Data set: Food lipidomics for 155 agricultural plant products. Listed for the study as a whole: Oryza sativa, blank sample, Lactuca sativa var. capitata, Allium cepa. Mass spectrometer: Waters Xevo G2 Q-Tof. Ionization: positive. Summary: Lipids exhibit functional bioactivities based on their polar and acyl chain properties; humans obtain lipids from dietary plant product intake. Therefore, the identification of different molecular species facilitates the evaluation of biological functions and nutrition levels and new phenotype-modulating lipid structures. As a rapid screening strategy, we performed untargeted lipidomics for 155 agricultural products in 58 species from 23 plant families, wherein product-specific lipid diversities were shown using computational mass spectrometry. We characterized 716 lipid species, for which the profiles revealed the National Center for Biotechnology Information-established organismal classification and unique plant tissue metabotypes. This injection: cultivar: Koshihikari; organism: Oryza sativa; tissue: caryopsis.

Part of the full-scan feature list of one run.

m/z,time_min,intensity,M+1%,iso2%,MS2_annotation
866.666,5.48,2.7e3,-,-,
586.540,5.49,1.7e4,38,-,DG 32:0; C35H68O5 [M+NH4]+
591.493,5.51,3.9e3,48,-,
624.555,5.51,3.0e3,-,-,
788.638,5.51,2.9e3,62,-,
607.475,5.52,2.4e3,-,-,
633.483,5.56,9.3e3,36,-,
552.502,5.56,2.0e3,-,-,
617.511,5.58,2.0e4,37,11,
633.489,5.58,7.9e3,42,-,
313.272,5.58,5.5e3,-,-,
626.570,5.58,4.8e3,-,-,
551.506,5.58,4.5e3,-,-,
656.613,5.58,3.1e3,50,-,
612.555,5.60,3.6e5,41,10,DG 34:1; C37H70O5 [M+NH4]+
595.529,5.60,1.4e4,-,-,
653.584,5.60,9.7e3,-,-,
682.597,5.60,2.3e3,-,-,
928.762,5.62,3.2e3,-,-,
826.676,5.64,5.0e3,49,16,
577.519,5.66,2.5e4,33,7,
754.660,5.66,2.1e3,36,-,
638.571,5.69,5.5e5,44,12,DG 36:2; C39H72O5 [M+NH4]+
679.595,5.69,1.4e4,-,-,C41H79N2O5+
621.544,5.69,1.2e4,32,6,
659.500,5.69,1.0e4,40,-,
339.288,5.69,9.8e3,-,-,
652.584,5.69,6.7e3,-,-,
708.613,5.69,2.9e3,-,-,
754.647,5.72,1.9e3,-,-,
603.534,5.75,2.5e4,44,-,
643.527,5.75,2.0e4,47,10,
666.601,5.75,4.0e3,45,-,
678.566,5.75,3.6e3,-,-,
764.638,5.78,4.3e3,65,11,
765.638,5.78,2.2e3,22,-,
664.587,5.82,1.3e4,46,-,C41H78NO5+
593.596,5.83,9.1e3,45,-,
427.376,5.83,2.5e3,-,-,
669.545,5.83,2.0e3,-,-,
670.637,5.83,2.0e3,-,-,
790.653,5.87,7.0e3,48,14,
930.761,5.87,2.2e3,-,-,
683.634,5.88,2.1e3,-,-,
682.631,5.89,4.4e3,50,-,
904.755,5.91,2.0e3,-,-,
931.773,5.91,1.9e3,-,-,
928.757,5.92,4.6e3,66,-,
929.754,5.93,2.8e3,-,-,
279.158,5.93,2.5e3,-,-,
804.669,5.94,5.0e3,-,-,
809.626,5.94,2.6e3,51,-,
872.715,5.95,2.1e3,-,-,
614.576,5.99,2.8e3,-,-,
227.127,6.00,2.1e3,-,-,
614.568,6.01,3.4e3,-,-,
842.688,6.01,3.2e3,-,-,
842.671,6.02,2.4e3,-,-,
854.688,6.04,3.0e3,51,-,
740.644,6.04,1.9e3,72,-,
706.629,6.07,3.8e3,33,-,
640.586,6.09,4.0e4,49,13,DG 36:1; C39H74O5 [M+NH4]+
517.294,6.09,2.5e4,28,102,
684.648,6.09,1.8e4,50,12,
654.632,6.09,2.5e3,-,-,
661.512,6.09,2.2e3,-,-,
766.653,6.11,5.3e3,58,11,
645.539,6.11,4.6e3,-,-,
928.760,6.11,3.1e3,63,-,
680.576,6.11,2.9e3,-,-,
831.691,6.11,2.1e3,-,-,
904.754,6.17,5.8e3,56,-,
856.700,6.19,1.7e4,56,21,
861.649,6.19,4.3e3,77,-,
605.546,6.19,2.0e3,-,-,
792.671,6.20,5.8e3,52,19,
861.657,6.20,4.6e3,72,16,
930.771,6.22,7.9e3,62,19,
823.638,6.22,4.3e3,-,-,
227.126,6.22,2.4e3,-,-,
149.930,6.22,2.1e3,-,-,
818.685,6.24,1.1e4,59,21,C50H92NO7+
666.601,6.26,1.5e4,53,-,DG 38:2; C41H76O5 [M+NH4]+
824.637,6.26,2.2e3,-,-,
830.683,6.27,1.1e4,57,-,C51H92NO7+
671.557,6.27,2.6e3,49,-,
835.642,6.29,4.1e3,48,16,
228.196,6.31,2.4e3,-,-,
690.632,6.33,3.5e3,46,-,
668.652,6.34,2.5e4,50,13,
699.660,6.34,2.1e3,-,-,
698.661,6.35,4.3e3,46,-,
904.758,6.39,4.2e3,49,-,
880.755,6.39,2.4e3,-,-,
853.631,6.39,2.4e3,-,-,
832.699,6.41,6.6e4,61,18,Sitoindoside I; C51H90O7 [M+NH4]+
837.655,6.41,1.2e4,58,17,C51H90O7 [M+Na]+
910.745,6.41,6.6e3,62,-,
911.745,6.42,4.0e3,-,-,
860.729,6.45,3.3e3,-,-,
906.772,6.46,5.9e3,54,-,
912.762,6.47,2.4e3,-,-,
279.161,6.49,2.4e3,-,-,
420.323,6.49,1.9e3,-,-,
858.714,6.50,1.3e4,49,27,
392.287,6.50,3.3e3,-,-,
863.671,6.51,4.6e3,60,-,
932.787,6.55,4.6e3,55,-,
863.645,6.55,2.2e3,-,-,
933.775,6.55,2.5e3,-,-,
392.276,6.57,1.9e3,-,-,
419.314,6.58,5.4e3,25,-,
392.292,6.58,2.0e3,-,-,
712.680,6.58,4.1e3,51,-,
682.670,6.59,3.1e3,52,-,
673.571,6.59,2.2e3,37,-,
668.618,6.60,8.2e3,49,13,
1024.801,6.63,2.2e3,70,28,
933.703,6.64,2.3e3,57,-,
912.762,6.65,4.6e4,61,21,C57H102NO7+
886.749,6.65,6.7e3,63,17,
953.788,6.65,3.2e3,74,32,
933.688,6.65,2.5e3,61,29,
917.719,6.66,5.9e3,61,-,
654.614,6.66,4.8e3,59,-,
877.726,6.66,3.2e3,-,-,
628.603,6.72,2.9e3,45,-,
932.794,6.72,2.5e3,-,-,
888.760,6.73,2.7e3,-,-,
228.195,6.76,2.2e3,-,-,
772.273,6.76,1.9e3,64,-,
888.772,6.76,2.1e3,-,-,
694.632,6.77,5.8e3,56,-,
862.754,6.79,2.1e3,-,-,
149.931,6.80,1.9e3,-,-,
904.768,6.81,1.9e3,-,-,
696.683,6.83,1.1e4,53,13,
718.666,6.85,2.9e3,42,-,
931.794,6.86,2.8e3,-,-,
860.734,6.87,3.2e3,-,-,
888.763,6.89,7.0e4,58,19,C55H98O7 [M+NH4]+
893.719,6.89,8.1e3,69,-,
853.726,6.89,5.1e3,56,-,
929.789,6.89,4.2e3,-,-,
909.692,6.89,3.0e3,-,-,
910.745,6.91,1.6e4,54,21,C55H101NNaO7+
914.780,6.96,7.7e4,65,22,C57H104NO7+
919.736,6.96,9.7e3,57,17,
955.801,6.96,3.7e3,94,-,
956.816,6.96,2.9e3,-,-,
879.738,6.97,5.3e3,57,-,
935.708,6.97,3.0e3,72,36,
861.730,7.02,2.0e3,-,-,
147.931,7.06,2.2e3,-,-,
419.314,7.07,4.0e3,41,-,
170.129,7.07,3.0e3,-,-,
869.724,7.10,3.8e3,-,-,
905.793,7.10,2.1e3,-,-,
864.766,7.11,2.5e4,58,-,C53H102NO7+
829.727,7.11,3.0e3,63,-,
696.649,7.11,2.8e3,-,-,
812.655,7.14,4.1e3,53,-,
886.750,7.16,1.4e4,61,-,
890.784,7.19,5.7e4,63,19,C55H104NO7+
895.738,7.19,7.1e3,58,21,
855.747,7.19,4.7e3,69,-,
917.716,7.19,3.2e3,75,-,
912.767,7.21,6.7e4,61,21,C55H103NNaO7+
953.795,7.21,4.4e3,83,-,
931.814,7.21,2.7e3,90,-,
911.712,7.21,2.6e3,-,-,
933.707,7.21,2.0e3,-,-,
881.763,7.23,2.5e3,-,-,
921.754,7.25,5.3e3,80,17,
882.756,7.25,2.3e3,38,-,
916.799,7.27,4.9e4,62,-,C57H106NO7+
958.830,7.27,2.4e3,-,-,
937.732,7.27,2.0e3,-,-,
722.667,7.29,7.3e3,50,12,
919.801,7.29,2.8e3,-,-,
862.755,7.30,4.1e3,63,-,
957.822,7.30,2.3e3,-,-,
812.655,7.35,2.0e4,65,25,
853.682,7.35,2.3e3,69,-,
942.805,7.35,2.0e3,-,-,
919.825,7.41,3.9e3,-,-,
188.957,7.41,2.0e3,-,-,
888.765,7.44,8.4e4,62,20,C55H102NO7+
929.790,7.44,7.7e3,64,-,
893.724,7.44,6.9e3,63,16,
920.731,7.44,3.8e3,-,-,
909.694,7.45,2.5e3,70,-,
914.780,7.49,1.1e5,60,-,C57H104NO7+
942.818,7.49,2.5e3,-,-,
928.798,7.49,2.2e3,-,-,
919.735,7.51,8.5e3,66,-,
955.808,7.51,7.2e3,82,35,
935.708,7.52,4.0e3,-,-,
840.700,7.52,2.4e3,74,-,
893.799,7.54,2.6e3,-,-,
840.710,7.54,2.2e3,80,-,
864.778,7.55,3.2e3,-,-,
790.693,7.56,2.3e3,-,-,
724.680,7.58,6.3e3,-,-,
920.822,7.60,2.6e3,48,-,
725.681,7.60,2.5e3,-,-,
228.196,7.60,2.3e3,-,-,
427.376,7.60,2.0e3,-,-,
816.709,7.65,5.6e3,42,15,
905.798,7.65,2.5e3,-,-,
251.184,7.65,2.1e3,-,-,
869.720,7.67,1.9e3,-,-,
864.765,7.68,1.9e4,56,-,C53H102NO7+
893.746,7.68,1.4e4,30,-,
920.769,7.68,2.3e3,-,-,
931.807,7.70,5.6e3,71,-,
944.826,7.70,3.0e3,66,-,
916.796,7.72,8.5e4,61,22,C57H106NO7+
890.781,7.72,6.2e4,62,27,C55H104NO7+
937.726,7.72,2.9e3,-,-,
911.709,7.72,2.3e3,-,-,
921.752,7.74,8.5e3,44,17,
895.740,7.74,6.7e3,63,-,
957.821,7.74,6.1e3,71,-,
919.804,7.75,4.4e3,-,-,
279.160,7.75,2.0e3,-,-,
842.722,7.81,1.5e4,57,20,C53H96NO6+
836.647,7.81,2.0e3,60,-,
766.687,7.83,2.9e3,53,-,
766.696,7.85,2.3e3,66,-,
942.811,7.88,2.5e3,77,-,
868.741,7.89,1.5e4,57,18,C55H94O6 [M+NH4]+
792.703,7.89,1.2e4,46,14,
866.780,7.89,8.2e3,61,-,
901.732,7.92,2.4e3,-,-,
892.796,7.94,5.3e4,57,-,
915.685,7.94,5.6e3,-,-,
933.818,7.94,4.5e3,65,-,
908.775,7.94,3.7e3,90,34,
894.755,7.97,2.9e5,63,21,
935.783,7.97,1.4e4,54,-,
899.709,7.97,1.2e4,65,-,
933.829,7.97,3.2e3,92,-,
959.834,7.99,5.2e3,65,-,
918.812,8.01,7.3e4,66,23,C57H108NO7+
923.776,8.01,6.2e3,59,17,
946.839,8.01,2.9e3,55,-,
780.708,8.01,2.0e3,39,-,
856.738,8.03,9.4e3,60,-,
939.734,8.03,2.0e3,-,-,
859.768,8.03,1.9e3,-,-,
818.722,8.05,1.1e4,50,18,
882.747,8.05,3.2e3,-,-,
844.737,8.07,1.3e5,59,21,TG 50:4; C53H94O6 [M+NH4]+
849.694,8.07,9.9e3,-,-,
851.694,8.07,2.0e3,-,-,
865.674,8.09,3.7e3,-,-,
706.651,8.09,2.6e3,44,-,
885.770,8.11,6.1e3,89,-,
865.666,8.11,3.4e3,-,-,
392.282,8.13,2.4e3,-,-,
768.701,8.15,3.7e3,51,-,
875.707,8.16,9.8e3,57,16,
710.644,8.16,5.1e3,48,-,
891.684,8.16,4.6e3,57,-,
911.781,8.18,1.6e4,56,20,
986.833,8.18,2.2e3,68,-,
884.750,8.18,1.9e3,-,-,
870.753,8.21,3.2e5,62,20,TG 52:5; C55H96O6 [M+NH4]+
896.996,8.21,3.6e3,-,-,
896.768,8.25,2.0e6,60,19,
937.795,8.25,6.2e4,66,22,C59H105N2O6+
897.099,8.25,7.4e3,-,-,
897.916,8.25,7.0e3,-,-,
1012.853,8.25,5.9e3,51,-,
910.786,8.25,5.4e3,-,-,
794.722,8.25,4.1e3,48,17,
966.810,8.25,4.1e3,87,81,
903.730,8.25,2.0e3,30,-,
901.727,8.27,1.3e4,-,-,
917.699,8.27,5.8e3,73,26,
944.824,8.27,5.1e3,58,-,
925.796,8.27,4.2e3,44,-,
858.751,8.31,1.8e4,56,-,C54H100NO6+
832.732,8.31,5.3e3,52,-,
924.788,8.31,3.9e3,-,-,
833.732,8.31,3.8e3,-,-,
820.735,8.34,1.2e5,58,19,TG 48:2; C51H94O6 [M+NH4]+
861.763,8.34,7.8e3,-,-,
782.728,8.34,2.1e3,51,-,
884.767,8.36,1.1e4,62,-,TG 53:5; C56H98O6 [M+NH4]+
920.827,8.36,4.6e3,73,-,
846.751,8.39,2.3e5,58,20,TG 50:3; C53H96O6 [M+NH4]+
887.778,8.39,1.4e4,66,24,C55H103N2O6+
852.712,8.39,6.4e3,-,-,
867.683,8.39,5.2e3,-,-,
920.820,8.39,5.1e3,66,-,
962.831,8.39,2.4e3,47,-,
808.738,8.42,2.9e3,50,-,
917.793,8.42,2.1e3,-,-,
877.726,8.47,1.0e4,-,-,
893.695,8.47,6.6e3,-,-,
872.534,8.47,5.5e3,-,-,
989.847,8.47,4.7e3,-,-,
879.727,8.47,2.0e3,-,-,
872.767,8.50,3.7e6,59,17,
913.793,8.50,8.4e4,64,21,
874.614,8.50,1.1e4,-,-,
928.823,8.50,2.9e3,-,-,
964.640,8.50,2.4e3,-,-,
898.783,8.57,3.5e6,62,18,TG 54:5; C57H100O6 [M+NH4]+
939.810,8.57,7.4e4,67,24,C59H107N2O6+
899.166,8.57,4.0e4,-,-,
1014.867,8.57,5.3e3,-,-,
989.656,8.57,4.8e3,-,-,
987.660,8.57,4.2e3,-,-,
1028.881,8.57,3.2e3,87,-,
912.800,8.61,7.5e3,-,-,
834.751,8.61,5.9e3,58,20,
968.821,8.61,4.3e3,-,-,
860.769,8.64,2.3e4,56,-,C54H102NO6+
904.743,8.64,6.4e3,36,-,
919.713,8.64,6.0e3,60,-,
796.736,8.64,5.9e3,-,-,
822.751,8.67,6.4e4,53,17,TG 48:1; C51H96O6 [M+NH4]+
886.783,8.70,2.4e4,47,-,TG 53:4; C56H100O6 [M+NH4]+
924.799,8.70,1.5e4,67,-,C59H106NO6+
853.724,8.74,1.2e4,-,-,
848.767,8.77,1.9e6,56,17,TG 50:2; C53H98O6 [M+NH4]+
889.794,8.77,5.4e4,67,23,C55H105N2O6+
849.619,8.77,1.3e4,-,-,
575.502,8.77,2.3e3,-,-,
979.868,8.77,2.0e3,-,-,
880.750,8.80,2.7e3,-,-,
874.784,8.83,3.7e6,61,18,
915.810,8.83,7.2e4,54,22,
875.672,8.83,5.7e4,-,-,
877.115,8.83,2.3e4,-,-,
875.108,8.83,2.2e4,-,-,
990.867,8.83,7.8e3,-,-,
888.797,8.83,4.5e3,-,-,
965.654,8.83,3.7e3,-,-,
963.653,8.83,3.6e3,-,-,
1004.877,8.83,3.4e3,-,-,
895.702,8.83,2.3e3,55,-,
900.800,8.90,3.2e6,62,18,
901.129,8.90,1.8e4,-,-,
991.672,8.90,3.5e3,69,-,
836.772,8.90,3.4e3,76,-,
941.825,8.94,7.0e4,66,23,
901.182,8.94,3.4e4,-,-,
901.946,8.94,1.7e4,-,-,
1016.880,8.94,5.9e3,70,-,
970.845,8.94,4.6e3,74,-,
989.670,8.94,3.9e3,-,-,
1031.891,8.94,3.3e3,-,-,
914.814,8.97,6.2e3,-,-,
926.814,9.01,1.3e5,70,24,TG 56:5; C59H104O6 [M+NH4]+
862.783,9.01,2.1e4,56,-,C54H104NO6+
906.760,9.01,6.8e3,-,-,
922.731,9.01,3.1e3,-,-,
931.776,9.04,5.3e3,-,-,
967.844,9.04,5.3e3,-,-,
678.618,9.04,3.5e3,-,-,
824.767,9.07,4.2e4,52,15,
888.798,9.07,3.0e4,67,17,TG 53:3; C56H102O6 [M+NH4]+
392.292,9.07,1.9e3,-,-,
856.744,9.11,7.0e3,-,-,
980.877,9.11,2.2e3,-,-,
850.782,9.14,1.2e6,56,18,
891.809,9.14,3.7e4,64,-,
966.871,9.14,3.6e3,-,-,
992.876,9.18,6.1e3,54,14,
882.752,9.18,3.4e3,-,-,
897.721,9.18,2.0e3,-,-,
876.795,9.21,2.5e6,58,18,TG 52:2; C55H102O6 [M+NH4]+
917.821,9.21,5.6e4,63,22,C57H109N2O6+
1006.891,9.21,4.4e3,-,-,
967.663,9.21,2.4e3,-,-,
902.646,9.25,1.6e4,-,-,
991.679,9.25,2.2e3,83,-,
902.809,9.28,2.6e6,59,18,TG 54:3; C57H104O6 [M+NH4]+
943.835,9.28,5.5e4,72,22,C59H111N2O6+
903.196,9.28,1.9e4,172,-,
1018.893,9.28,5.2e3,85,-,
973.858,9.28,4.0e3,44,-,
916.825,9.31,6.3e3,-,-,
972.854,9.31,4.0e3,-,-,
1032.903,9.31,3.1e3,-,-,
692.628,9.35,1.2e4,49,9,
923.741,9.35,4.0e3,63,-,
930.833,9.38,4.4e4,27,7,
907.767,9.38,1.0e4,71,-,
864.795,9.42,1.0e4,54,14,
949.756,9.44,4.6e3,59,15,
928.827,9.46,1.8e5,64,-,TG 56:4; C59H106O6 [M+NH4]+
890.811,9.46,1.8e4,63,19,TG 53:2; C56H104O6 [M+NH4]+
933.784,9.46,9.3e3,64,20,
969.852,9.46,9.3e3,71,35,
942.834,9.46,2.6e3,-,-,
